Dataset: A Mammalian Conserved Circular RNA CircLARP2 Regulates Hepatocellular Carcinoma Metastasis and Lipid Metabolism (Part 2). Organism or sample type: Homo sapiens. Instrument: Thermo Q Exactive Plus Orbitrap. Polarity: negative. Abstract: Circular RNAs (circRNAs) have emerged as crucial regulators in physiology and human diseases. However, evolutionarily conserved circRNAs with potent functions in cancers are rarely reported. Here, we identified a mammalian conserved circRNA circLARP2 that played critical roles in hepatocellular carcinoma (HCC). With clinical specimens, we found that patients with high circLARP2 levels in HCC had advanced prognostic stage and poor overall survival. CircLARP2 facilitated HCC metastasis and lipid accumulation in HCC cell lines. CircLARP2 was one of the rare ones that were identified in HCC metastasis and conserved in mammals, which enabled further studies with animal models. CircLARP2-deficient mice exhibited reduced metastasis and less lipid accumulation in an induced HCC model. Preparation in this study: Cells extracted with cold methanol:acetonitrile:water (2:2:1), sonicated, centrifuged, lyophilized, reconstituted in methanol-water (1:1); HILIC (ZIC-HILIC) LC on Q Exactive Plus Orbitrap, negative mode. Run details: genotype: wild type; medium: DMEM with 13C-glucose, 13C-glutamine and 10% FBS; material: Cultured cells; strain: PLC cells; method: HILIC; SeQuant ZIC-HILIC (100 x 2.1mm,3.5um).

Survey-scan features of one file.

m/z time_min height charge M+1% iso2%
144.045 2.46 1.6e6 - - -
171.066 2.49 1.9e6 1 9 -
187.098 2.55 1.4e7 1 10 1
209.079 2.55 2.5e6 1 10 -
138.020 2.56 2.2e6 1 7 -
214.145 2.61 1.4e6 1 11 -
150.002 2.66 1.4e6 1 8 6
365.118 2.68 3.3e6 1 19 5
201.113 2.71 1.2e6 1 11 -
228.160 2.77 1.5e6 1 12 -
231.931 2.91 1.3e6 - - -
242.176 2.96 9.6e6 1 15 1
329.233 3.09 1.2e6 1 18 -
249.113 3.10 2.3e6 1 16 -
280.061 3.16 1.1e6 1 17 -
193.087 3.16 1.3e6 1 13 -
737.191 3.18 1.8e6 1 40 70
374.245 3.21 3.1e6 1 23 3
420.250 3.21 3.1e6 1 24 4
134.895 3.24 2.1e6 - - -
227.048 3.27 5.1e6 1 11 32
116.928 3.35 2.3e7 - - -
114.934 3.35 1.2e6 - - -
158.975 3.35 7.5e6 - - -
117.929 3.35 2.5e6 1 8 -
146.923 3.35 1.2e6 - - -
239.129 3.44 2.0e6 1 15 -
195.139 3.44 1.1e6 1 13 -
200.859 3.44 2.0e6 - - -
293.176 3.45 1.1e7 1 19 2
236.105 3.45 2.4e6 1 12 -
221.155 3.45 1.4e6 1 15 -
361.163 3.45 1.4e6 1 20 -
293.176 3.52 1.4e6 1 18 -
395.244 3.56 9.1e6 1 25 3
134.895 3.58 1.5e6 - - -
194.082 3.62 2.1e7 1 11 -
827.003 3.64 2.0e6 1 50 27
741.057 3.64 1.1e6 1 43 17
134.895 3.70 1.4e6 - - -
394.296 3.72 4.4e6 1 26 4
257.095 3.78 1.1e6 1 16 31
266.103 3.80 4.3e6 1 13 -
269.131 3.86 4.7e6 1 13 -
360.276 3.90 1.4e6 1 21 -
277.181 3.93 1.4e6 1 18 -
233.155 3.98 4.4e7 1 17 1
277.144 4.11 4.7e6 1 17 1
422.328 4.24 2.2e6 1 25 4
315.254 4.31 2.1e6 1 20 -
221.155 4.32 1.9e6 1 14 -
293.212 4.44 1.2e6 1 17 -
250.145 4.46 3.9e6 1 15 -
298.145 4.46 2.1e6 1 21 -
222.841 4.48 1.9e6 - - -
293.212 4.58 1.2e6 1 20 -
174.956 4.58 1.6e6 - - -
130.944 4.59 7.6e6 - - -
396.891 4.59 2.4e6 1 6 38
328.904 4.60 1.9e6 - - -
452.923 4.60 1.3e6 - - -
192.929 4.60 2.1e6 - - -
297.243 4.64 2.9e6 1 20 3
541.325 4.68 5.2e6 1 25 8
538.315 4.68 3.6e6 1 28 13
553.365 4.68 1.1e6 1 30 -
525.343 4.68 1.7e6 1 33 -
527.349 4.68 1.2e6 1 17 -
266.151 4.69 4.2e6 1 8 -
515.309 4.69 1.8e6 1 25 12
523.336 4.69 1.3e6 - - -
277.144 4.69 1.1e6 1 17 -
265.148 4.71 3.3e7 - - -
333.135 4.71 3.3e6 1 14 -
267.144 4.71 1.4e6 1 14 -
295.228 4.72 1.3e6 1 18 -
450.263 4.75 1.8e6 1 27 9
297.153 4.75 1.4e6 1 17 -
453.273 4.75 1.1e6 1 25 14
311.202 4.77 8.1e6 1 22 3
297.243 4.81 3.5e6 1 20 2
524.278 4.82 2.4e6 1 34 -
295.228 4.82 2.4e6 1 18 -
527.288 4.82 1.6e6 1 31 11
541.325 4.83 4.0e6 1 24 7
538.315 4.83 2.3e6 1 28 17
591.341 4.84 1.7e6 1 30 8
588.331 4.84 2.1e6 1 31 11
347.171 4.85 6.5e6 1 19 6
301.166 4.85 2.6e6 1 11 6
567.341 4.89 3.3e6 1 28 5
564.331 4.89 2.3e6 1 31 11
450.263 4.89 2.5e6 1 23 9
453.273 4.89 1.5e6 1 25 11
500.278 4.90 1.1e7 1 30 10
503.288 4.90 5.7e6 1 29 9
568.266 4.90 1.9e6 1 30 14
524.278 4.93 2.6e6 1 29 12
527.288 4.93 1.4e6 1 32 11
295.228 4.94 1.3e6 1 20 -
356.187 4.95 3.1e6 1 22 3
591.341 4.95 1.1e6 1 29 7
476.278 4.97 1.4e6 1 28 8
312.909 4.97 1.5e6 - - -
299.259 5.00 1.2e6 1 19 8
284.223 5.01 1.4e6 1 19 8
500.278 5.03 1.1e7 1 31 11
503.288 5.03 5.1e6 1 30 11
568.266 5.03 1.8e6 1 32 12
567.341 5.04 2.0e6 1 27 6
564.331 5.04 1.3e6 1 30 15
529.325 5.07 1.1e6 1 28 12
476.278 5.11 2.5e6 1 26 9
479.288 5.11 1.4e6 1 28 11
299.259 5.13 1.8e6 1 23 9
309.174 5.13 1.3e6 - - -
284.877 5.15 2.1e6 - - -
384.935 5.15 1.7e6 - - -
198.931 5.15 2.0e6 - - -
509.336 5.17 1.4e6 1 30 -
299.259 5.22 1.3e6 1 18 11
311.169 5.24 5.8e6 1 18 4
356.187 5.28 4.8e6 1 22 4
540.331 5.29 5.6e6 1 32 12
543.341 5.29 5.6e6 1 28 11
553.374 5.29 3.7e6 - - -
555.381 5.29 3.6e6 1 36 -
554.377 5.29 2.2e6 - - -
550.364 5.29 2.0e6 - - -
297.243 5.29 1.4e6 1 23 -
549.361 5.29 1.2e6 - - -
552.371 5.30 2.7e6 - - -
557.387 5.30 2.4e6 1 17 -
551.368 5.30 2.4e6 - - -
353.200 5.30 2.0e6 1 17 5
316.948 5.32 3.1e6 - - -
248.960 5.34 4.5e6 1 5 -
452.278 5.37 3.0e6 1 24 8
455.288 5.37 1.5e6 1 23 15
526.294 5.37 1.2e6 1 31 -
180.973 5.39 1.9e6 - - -
397.226 5.40 1.6e6 1 21 3
569.356 5.42 2.0e7 1 26 18
566.346 5.42 1.6e7 1 32 19
581.397 5.42 2.1e6 1 50 -
583.403 5.42 1.7e6 1 32 -
579.390 5.42 1.6e6 - - -
580.393 5.42 1.4e6 - - -
578.386 5.42 1.3e6 - - -
637.344 5.42 2.5e6 1 29 18
634.334 5.43 1.9e6 1 36 20
465.301 5.47 2.9e6 1 32 7
608.318 5.47 2.1e6 1 34 15
623.368 5.47 1.6e6 1 31 -
621.361 5.47 1.6e6 1 59 -
543.341 5.48 2.8e7 1 27 10
540.331 5.48 2.6e7 1 31 14
555.380 5.48 1.9e7 1 34 -
553.374 5.48 1.8e7 - - -
557.387 5.48 1.2e7 1 16 -
552.371 5.48 1.2e7 - - -
551.367 5.48 1.1e7 - - -
554.377 5.48 1.1e7 - - -
550.364 5.48 9.0e6 - - -
549.361 5.48 5.9e6 - - -
548.357 5.48 5.5e6 - - -
559.394 5.48 3.9e6 1 7 2
546.351 5.48 2.8e6 - - -
547.354 5.48 2.4e6 - - -
611.328 5.48 2.3e6 1 30 16
483.320 5.48 1.9e6 1 27 9
480.310 5.48 1.9e6 - - -
495.360 5.48 1.3e6 1 40 -
493.353 5.48 1.2e6 - - -
234.010 5.50 1.7e6 1 12 3
478.294 5.51 4.9e6 1 27 14
481.304 5.51 3.1e6 1 26 18
452.278 5.55 1.8e7 1 26 11
455.288 5.55 9.2e6 1 29 13
467.328 5.55 4.6e6 1 33 -
465.321 5.55 4.5e6 - - -
463.315 5.55 3.2e6 - - -
464.318 5.55 3.1e6 - - -
469.335 5.55 3.0e6 1 15 -
466.325 5.55 2.8e6 - - -
520.265 5.55 2.6e6 1 27 11
462.312 5.55 2.6e6 - - -
461.308 5.55 1.6e6 - - -
460.305 5.55 1.6e6 - - -
523.275 5.55 1.3e6 1 35 15
495.348 5.56 3.9e6 1 35 6
571.363 5.57 3.7e6 1 26 -
569.356 5.59 1.8e7 1 28 -
566.346 5.59 1.2e7 1 34 24
637.344 5.59 2.3e6 1 35 24
581.396 5.59 2.1e6 1 48 -
583.403 5.59 1.8e6 1 27 -
579.390 5.59 1.6e6 - - -
634.334 5.59 1.6e6 1 35 27
580.393 5.59 1.3e6 - - -
